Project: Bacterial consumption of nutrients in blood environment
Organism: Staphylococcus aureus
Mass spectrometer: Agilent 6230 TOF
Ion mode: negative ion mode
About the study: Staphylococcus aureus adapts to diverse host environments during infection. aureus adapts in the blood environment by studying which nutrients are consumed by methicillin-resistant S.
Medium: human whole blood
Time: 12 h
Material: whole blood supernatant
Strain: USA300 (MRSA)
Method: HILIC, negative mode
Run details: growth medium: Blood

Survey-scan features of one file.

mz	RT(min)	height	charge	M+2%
1027.673	3.07	6.1e3	-	-
486.149	3.07	5.9e3	-	-
199.803	3.09	3.2e4	-	-
439.086	3.09	1.9e4	-	-
576.803	3.09	1.4e4	-	-
208.947	3.09	1.3e4	-	-
201.039	3.09	9.4e3	-	-
696.764	3.09	9.1e3	-	-
426.163	3.09	7.7e3	-	-
218.966	3.09	7.6e3	-	-
180.031	3.09	7.5e3	-	-
445.221	3.09	6.9e3	-	-
166.015	3.09	6.6e3	-	-
377.085	3.10	2.6e4	1	47
1021.658	3.10	1.0e4	-	-
111.003	3.10	8.5e3	-	-
326.034	3.10	7.2e3	-	-
412.151	3.10	7.1e3	-	-
295.130	3.10	6.8e3	-	-
998.643	3.10	6.8e3	-	-
174.952	3.12	1.1e4	-	-
482.137	3.12	9.2e3	-	-
387.109	3.12	8.8e3	-	-
161.001	3.14	8.1e3	-	-
213.923	3.14	7.2e3	-	-
181.017	3.14	7.2e3	-	-
777.817	3.14	6.3e3	-	-
107.992	3.15	2.0e4	-	-
299.150	3.15	1.2e4	-	-
679.837	3.15	9.9e3	-	-
404.105	3.15	8.6e3	-	-
178.903	3.15	6.5e3	-	-
326.039	3.15	6.0e3	-	-
667.310	3.17	7.9e3	-	-
696.329	3.17	6.8e3	-	-
267.114	3.17	6.2e3	-	-
157.862	3.19	1.5e4	-	-
559.878	3.19	1.4e4	-	-
461.900	3.19	1.3e4	-	-
537.896	3.19	1.3e4	-	-
232.934	3.19	1.1e4	-	-
301.070	3.19	7.3e3	-	-
236.087	3.19	6.4e3	-	-
701.819	3.19	6.2e3	-	-
224.034	3.19	6.0e3	-	-
243.966	3.20	2.3e4	-	-
439.919	3.20	1.7e4	-	-
417.937	3.20	1.6e4	-	-
657.858	3.20	1.2e4	-	-
466.126	3.20	1.2e4	-	-
581.859	3.20	1.1e4	-	-
217.039	3.20	9.8e3	-	-
483.883	3.20	9.8e3	-	-
256.054	3.20	7.8e3	-	-
173.999	3.20	7.4e3	-	-
608.897	3.20	7.3e3	-	-
684.893	3.20	7.2e3	-	-
662.911	3.20	7.0e3	-	-
421.881	3.20	6.7e3	-	-
451.192	3.20	6.7e3	-	-
341.942	3.22	2.2e4	-	-
436.182	3.22	1.5e4	-	-
181.965	3.22	1.2e4	-	-
466.957	3.22	9.6e3	-	-
586.916	3.22	9.3e3	-	-
603.840	3.22	7.8e3	-	-
187.007	3.24	1.3e4	-	-
450.197	3.24	1.3e4	-	-
444.974	3.24	1.2e4	-	-
126.003	3.24	1.1e4	-	-
564.934	3.24	9.5e3	-	-
183.026	3.24	9.2e3	-	-
368.980	3.24	9.1e3	-	-
488.940	3.24	8.6e3	-	-
422.156	3.24	7.5e3	-	-
319.956	3.24	6.8e3	-	-
706.873	3.24	6.7e3	-	-
161.039	3.24	6.6e3	-	-
296.048	3.24	6.0e3	-	-
390.957	3.24	6.0e3	-	-
178.841	3.25	1.8e4	-	-
861.709	3.25	7.1e3	-	-
319.951	3.25	6.1e3	-	-
180.029	3.25	6.0e3	-	-
363.926	3.27	1.1e4	-	-
299.144	3.27	1.1e4	-	-
151.873	3.27	8.2e3	-	-
139.011	3.27	8.1e3	-	-
202.014	3.27	8.0e3	-	-
847.694	3.27	7.0e3	-	-
628.175	3.29	3.2e4	1	14
420.130	3.29	1.1e4	-	-
284.970	3.29	9.1e3	-	-
248.040	3.29	8.0e3	-	-
748.135	3.29	7.5e3	-	-
445.139	3.29	6.8e3	-	-
846.110	3.29	6.8e3	-	-
173.044	3.30	1.2e4	-	-
823.552	3.30	1.2e4	-	-
235.973	3.30	1.2e4	-	-
363.107	3.30	7.5e3	-	-
815.340	3.30	6.8e3	-	-
686.131	3.30	6.0e3	-	-
264.941	3.32	1.2e4	-	-
156.864	3.32	9.5e3	-	-
824.543	3.32	9.2e3	-	-
175.041	3.32	8.5e3	-	-
110.993	3.34	8.1e3	-	-
190.019	3.34	7.9e3	-	-
699.115	3.35	1.2e4	-	-
250.056	3.35	1.1e4	-	-
566.158	3.35	1.1e4	-	-
779.054	3.35	7.3e3	-	-
97.967	3.35	6.7e3	-	-
549.167	3.37	3.0e4	-	-
157.009	3.37	1.5e4	-	-
819.072	3.37	1.0e4	-	-
220.961	3.37	9.1e3	-	-
617.155	3.37	9.1e3	-	-
939.030	3.37	7.0e3	-	-
309.148	3.37	7.0e3	-	-
326.037	3.37	6.8e3	-	-
247.044	3.39	8.0e3	-	-
597.098	3.39	7.8e3	-	-
148.026	3.39	6.4e3	-	-
177.044	3.39	6.3e3	-	-
179.053	3.40	9.7e3	-	-
721.096	3.42	1.5e4	-	-
659.096	3.42	1.2e4	-	-
841.054	3.42	1.0e4	-	-
222.045	3.42	9.4e3	-	-
201.043	3.42	8.8e3	-	-
550.174	3.42	7.7e3	-	-
203.047	3.42	7.4e3	-	-
284.045	3.42	6.7e3	-	-
253.034	3.42	6.5e3	-	-
254.974	3.42	6.2e3	-	-
144.032	3.44	1.8e4	-	-
161.041	3.44	7.9e3	-	-
551.364	3.44	7.6e3	-	-
187.009	3.44	7.3e3	-	-
268.906	3.44	7.1e3	-	-
445.129	3.44	6.2e3	-	-
235.963	3.45	2.2e4	-	-
171.055	3.45	2.2e4	-	-
270.918	3.45	1.2e4	-	-
161.003	3.45	8.0e3	-	-
218.967	3.45	7.0e3	-	-
674.781	3.45	6.3e3	-	-
130.956	3.47	2.6e4	-	-
154.964	3.47	1.6e4	-	-
272.915	3.47	1.2e4	-	-
317.028	3.47	1.0e4	-	-
212.011	3.47	9.8e3	-	-
70.946	3.47	8.7e3	-	-
166.013	3.47	7.9e3	-	-
164.007	3.47	7.3e3	-	-
205.031	3.47	6.4e3	-	-
72.993	3.47	6.4e3	-	-
236.086	3.47	6.3e3	-	-
176.841	3.49	1.3e4	-	-
504.205	3.49	6.0e3	-	-
299.151	3.50	1.0e4	-	-
1037.990	3.50	9.0e3	-	-
764.480	3.50	6.3e3	-	-
174.830	3.52	1.3e4	-	-
173.046	3.52	1.3e4	-	-
284.969	3.52	1.1e4	-	-
436.279	3.52	6.2e3	-	-
171.832	3.52	6.2e3	-	-
173.997	3.52	6.2e3	-	-
84.006	3.52	6.0e3	-	-
165.020	3.54	2.7e4	-	-
154.926	3.54	2.5e4	-	-
498.304	3.54	2.5e4	1	-
172.831	3.54	2.3e4	-	-
200.096	3.54	1.4e4	-	-
197.997	3.54	1.4e4	-	-
116.953	3.54	1.2e4	-	-
514.801	3.54	8.4e3	-	-
431.127	3.54	7.1e3	-	-
224.045	3.54	6.7e3	-	-
194.032	3.54	6.5e3	-	-
439.239	3.55	1.1e4	-	-
251.067	3.55	7.5e3	-	-
383.141	3.55	7.3e3	-	-
1022.723	3.55	6.9e3	-	-
230.008	3.57	2.2e4	-	-
235.090	3.57	1.2e4	-	-
400.909	3.57	7.2e3	-	-
163.964	3.57	6.6e3	-	-
290.012	3.57	6.2e3	-	-
578.381	3.57	6.1e3	-	-
170.832	3.59	2.8e4	-	-
240.098	3.59	1.6e4	-	-
157.977	3.59	1.4e4	-	-
301.072	3.59	1.2e4	-	-
94.924	3.59	1.0e4	-	-
198.069	3.59	6.8e3	-	-
298.089	3.59	6.7e3	-	-
257.818	3.59	6.3e3	-	-
167.013	3.59	6.2e3	-	-
452.806	3.59	6.0e3	-	-
168.835	3.60	1.8e4	-	-
237.082	3.60	1.6e4	-	-
222.049	3.60	1.1e4	-	-
156.923	3.60	9.2e3	-	-
175.042	3.60	8.3e3	-	-
578.284	3.60	6.9e3	-	-
166.015	3.60	6.7e3	-	-
699.475	3.60	6.2e3	-	-
92.927	3.62	1.5e4	-	-
173.006	3.62	8.5e3	-	-
241.016	3.62	6.2e3	-	-
332.852	3.62	5.9e3	-	-
762.472	3.64	3.0e4	1	-
984.994	3.64	1.5e4	-	-
480.307	3.64	1.2e4	1	-
573.494	3.64	1.0e4	1	-
264.970	3.64	7.2e3	-	-
265.040	3.64	6.2e3	-	-
116.927	3.65	2.0e4	-	-
396.142	3.65	9.4e3	-	-
169.833	3.65	7.2e3	-	-
466.257	3.65	6.9e3	-	-
959.987	3.67	7.3e3	-	-
369.116	3.67	6.9e3	-	-
930.009	3.67	6.0e3	-	-
626.546	3.69	1.1e4	-	-
267.116	3.69	1.1e4	-	-
204.979	3.69	9.9e3	-	-
224.948	3.69	6.2e3	-	-
172.048	3.69	6.0e3	-	-
690.093	3.70	1.7e4	1	-
668.111	3.70	1.5e4	1	-
478.292	3.70	9.5e3	-	-
788.069	3.70	9.4e3	-	-
219.052	3.70	7.5e3	-	-
193.938	3.70	7.0e3	-	-
193.021	3.70	6.9e3	-	-
451.125	3.70	6.1e3	-	-
868.009	3.70	6.0e3	-	-
235.958	3.72	3.0e4	-	-
268.902	3.72	8.7e3	-	-
293.046	3.72	8.7e3	-	-
810.051	3.72	8.5e3	-	-
1037.985	3.72	8.0e3	-	-
362.942	3.72	7.1e3	-	-
806.990	3.72	5.9e3	-	-
240.937	3.74	1.3e4	-	-
377.085	3.74	8.5e3	-	-
243.050	3.74	8.3e3	-	-
175.039	3.74	7.2e3	-	-
241.940	3.75	3.1e4	-	-
571.496	3.75	2.4e4	-	-
309.990	3.75	1.2e4	-	-
232.939	3.75	9.7e3	-	-
476.277	3.75	8.8e3	-	-
209.021	3.75	8.6e3	-	-
748.053	3.75	8.5e3	-	-
218.034	3.75	6.7e3	-	-
285.940	3.75	6.3e3	-	-
203.963	3.75	6.3e3	-	-
321.913	3.77	1.9e4	-	-
628.093	3.77	1.3e4	-	-
592.118	3.77	7.4e3	-	-
372.124	3.77	7.1e3	-	-
600.526	3.77	7.1e3	-	-
216.922	3.79	3.4e4	-	-
236.923	3.79	1.2e4	-	-
243.045	3.79	7.3e3	-	-
296.893	3.80	1.8e4	-	-
238.931	3.80	1.7e4	-	-
204.034	3.80	1.2e4	-	-
572.499	3.80	1.1e4	-	-
1021.638	3.80	1.0e4	-	-
201.045	3.80	6.6e3	-	-
301.925	3.82	2.9e4	-	-
303.921	3.82	2.3e4	-	-
599.522	3.82	2.2e4	-	-
278.902	3.82	1.6e4	-	-
293.055	3.82	1.0e4	-	-
452.276	3.82	8.6e3	-	-
218.960	3.82	7.6e3	-	-
236.091	3.82	7.0e3	-	-
368.901	3.82	6.4e3	-	-
243.938	3.82	6.2e3	-	-
256.922	3.84	1.8e4	-	-
525.232	3.84	9.0e3	-	-
318.918	3.84	8.1e3	-	-
90.135	3.84	6.1e3	-	-
372.899	3.85	2.1e4	1	-
164.956	3.85	1.3e4	-	-
215.920	3.85	1.1e4	-	-
275.930	3.85	9.4e3	-	-
267.118	3.85	8.8e3	-	-
299.926	3.85	6.8e3	-	-
252.020	3.85	6.8e3	-	-
377.088	3.85	6.6e3	-	-
293.908	3.87	2.3e4	-	-
370.902	3.87	2.1e4	-	-
238.925	3.87	1.7e4	-	-
198.927	3.87	1.6e4	-	-
291.917	3.87	1.4e4	-	-
195.934	3.87	1.4e4	-	-
221.902	3.87	1.3e4	-	-
320.916	3.87	1.2e4	-	-
284.970	3.87	1.1e4	-	-
277.904	3.87	9.7e3	-	-
296.976	3.87	7.3e3	-	-
172.048	3.87	7.0e3	-	-
876.570	3.87	6.9e3	-	-
379.149	3.87	6.4e3	-	-
1095.457	3.87	6.4e3	1	-
258.916	3.89	1.8e4	-	-
171.005	3.89	7.6e3	-	-
867.549	3.89	7.0e3	-	-
627.552	3.89	6.5e3	-	-
282.988	3.90	1.8e4	-	-
368.906	3.90	7.8e3	-	-
352.912	3.92	1.7e4	-	-
902.527	3.92	1.6e4	1	-
173.039	3.92	9.9e3	-	-
247.038	3.92	7.3e3	-	-
374.878	3.92	6.8e3	-	-
355.909	3.92	6.4e3	-	-
299.130	3.92	6.2e3	-	-
189.009	3.92	6.1e3	-	-
160.841	3.94	2.8e4	-	-
223.949	3.94	2.0e4	-	-
328.186	3.94	1.9e4	-	-
197.959	3.94	1.6e4	-	-
356.892	3.94	1.2e4	-	-
868.549	3.94	7.4e3	-	-
840.531	3.95	2.7e4	1	-
162.838	3.95	2.6e4	-	-
256.927	3.95	1.8e4	-	-
960.491	3.95	8.9e3	1	-
260.911	3.95	7.8e3	-	-
405.226	3.95	7.6e3	-	-
489.122	3.95	6.6e3	-	-
487.143	3.95	6.3e3	-	-
285.936	3.95	6.3e3	-	-
842.541	3.97	2.8e4	-	-
366.159	3.97	1.1e4	-	-
523.250	3.97	1.0e4	-	-
164.835	3.97	9.0e3	-	-
252.017	3.97	7.6e3	-	-
900.501	3.97	7.0e3	-	-
225.053	3.97	6.1e3	-	-
364.164	3.99	2.8e4	-	-
918.545	3.99	1.4e4	1	-
391.180	3.99	1.4e4	-	-
222.947	3.99	1.3e4	-	-
910.526	3.99	9.5e3	-	-
162.967	3.99	9.1e3	-	-
908.520	3.99	7.8e3	1	-
279.083	3.99	7.4e3	-	-
369.115	3.99	7.2e3	-	-
824.543	4.00	1.8e4	1	-
160.963	4.00	1.3e4	-	-
111.862	4.00	1.3e4	-	-
904.544	4.00	1.1e4	1	-
920.557	4.00	1.0e4	1	-
280.107	4.00	8.2e3	-	-
360.984	4.00	6.9e3	-	-
204.982	4.02	9.9e3	-	-
248.040	4.02	9.1e3	-	-
187.009	4.02	8.8e3	-	-
277.071	4.02	8.0e3	-	-
397.137	4.02	7.3e3	-	-
901.508	4.02	6.6e3	-	-
869.559	4.02	6.0e3	-	-
843.547	4.04	2.3e4	-	-
278.114	4.04	2.0e4	-	-
391.102	4.04	1.4e4	-	-
814.516	4.04	1.0e4	1	-
976.508	4.04	8.9e3	-	-
251.079	4.04	6.3e3	-	-
565.322	4.04	6.1e3	-	-
236.086	4.04	6.0e3	-	-
633.324	4.05	2.8e4	1	-
201.801	4.05	6.8e3	-	-
1020.486	4.05	6.8e3	-	-
299.149	4.05	6.2e3	-	-
994.455	4.05	6.2e3	-	-
393.102	4.05	5.9e3	-	-
245.029	4.07	7.3e3	-	-
1014.501	4.07	7.3e3	-	-
365.161	4.07	7.3e3	-	-
401.131	4.07	7.2e3	-	-
962.527	4.09	1.5e4	-	-
936.493	4.09	1.4e4	1	-
876.500	4.09	1.2e4	-	-
111.866	4.09	1.2e4	-	-
874.489	4.09	1.2e4	1	-
810.563	4.09	8.3e3	1	-
911.534	4.09	7.3e3	-	-
914.514	4.09	6.8e3	-	-
1056.458	4.09	6.3e3	-	-
